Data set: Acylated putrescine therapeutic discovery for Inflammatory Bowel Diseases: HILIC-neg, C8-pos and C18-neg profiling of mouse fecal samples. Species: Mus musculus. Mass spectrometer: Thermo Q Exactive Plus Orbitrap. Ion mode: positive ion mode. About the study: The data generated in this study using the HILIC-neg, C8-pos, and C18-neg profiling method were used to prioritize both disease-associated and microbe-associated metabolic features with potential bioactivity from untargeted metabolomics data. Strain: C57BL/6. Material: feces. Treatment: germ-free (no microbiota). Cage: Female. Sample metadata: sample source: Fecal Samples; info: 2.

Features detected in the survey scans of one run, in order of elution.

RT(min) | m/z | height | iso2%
6.69 | 385.346 | 5.0e5 | -
6.69 | 782.587 | 3.9e5 | -
6.69 | 402.373 | 2.5e5 | -
6.69 | 425.339 | 1.3e6 | -
6.69 | 638.421 | 2.9e5 | -
6.69 | 527.736 | 2.9e5 | -
6.70 | 620.460 | 3.6e5 | -
6.70 | 583.172 | 2.6e5 | -
6.70 | 473.318 | 2.2e5 | -
6.70 | 649.142 | 5.0e5 | -
6.71 | 634.467 | 4.9e5 | -
6.71 | 756.542 | 2.5e5 | -
6.71 | 687.824 | 2.4e5 | -
6.72 | 619.791 | 5.4e5 | -
6.72 | 560.909 | 2.3e5 | -
6.73 | 741.866 | 2.7e5 | -
6.73 | 605.116 | 4.8e5 | -
6.74 | 393.315 | 1.1e6 | -
6.74 | 688.159 | 2.7e5 | -
6.74 | 727.191 | 3.8e5 | -
6.74 | 742.201 | 3.1e5 | -
6.74 | 673.149 | 2.8e5 | -
6.75 | 580.434 | 6.5e5 | -
6.75 | 561.159 | 2.8e5 | -
6.75 | 876.644 | 2.4e5 | -
6.75 | 658.472 | 3.0e5 | -
6.76 | 450.431 | 1.2e6 | 6
6.76 | 605.451 | 5.4e5 | -
6.76 | 550.153 | 3.2e5 | -
6.76 | 591.417 | 2.7e5 | -
6.76 | 877.145 | 2.2e5 | -
6.77 | 658.807 | 3.6e5 | -
6.77 | 590.442 | 4.6e5 | -
6.78 | 712.515 | 4.2e5 | -
6.78 | 591.109 | 3.5e5 | -
6.78 | 582.473 | 7.8e5 | -
6.78 | 539.146 | 2.8e5 | -
6.79 | 576.100 | 4.9e5 | -
6.79 | 643.797 | 4.0e5 | -
6.79 | 576.434 | 2.5e5 | -
